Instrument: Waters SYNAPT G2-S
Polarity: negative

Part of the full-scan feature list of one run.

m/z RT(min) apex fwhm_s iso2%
920.704 11.35 2.5e2 14 -
354.204 11.35 2.1e2 22 -
547.197 11.35 2.0e2 8 -
443.301 11.38 9.1e2 8 -
298.246 11.38 8.9e2 5 -
461.123 11.38 7.9e2 4 -
323.189 11.38 5.2e2 12 -
300.261 11.38 3.8e2 18 -
409.246 11.38 3.2e2 8 -
291.163 11.38 3.0e2 20 -
349.241 11.38 2.7e2 48 -
184.916 11.38 2.0e2 20 -
433.097 11.38 1.9e2 16 -
457.178 11.39 8.4e2 4 -
323.209 11.39 7.2e2 6 -
625.467 11.39 6.5e2 13 -
311.222 11.39 6.1e2 9 -
483.328 11.39 5.9e2 5 -
97.932 11.39 5.2e2 16 -
666.391 11.39 4.7e2 19 -
313.171 11.39 4.7e2 3 -
118.933 11.39 4.5e2 21 -
425.253 11.39 4.0e2 8 -
277.149 11.39 3.7e2 11 -
276.172 11.39 3.4e2 19 -
395.143 11.39 2.5e2 10 -
505.357 11.39 2.0e2 19 -
352.217 11.39 1.6e2 13 -
325.202 11.41 6.1e2 27 -
295.160 11.41 5.6e2 10 -
301.216 11.41 3.4e2 5 -
309.190 11.41 3.3e2 9 -
269.212 11.41 3.2e2 8 -
681.525 11.41 2.2e2 32 -
209.119 11.41 2.1e2 5 -
251.060 11.41 1.7e2 12 -
351.289 11.41 1.6e2 7 -
419.316 11.43 7.7e2 6 -
200.851 11.43 5.0e2 13 -
196.904 11.43 4.9e2 9 -
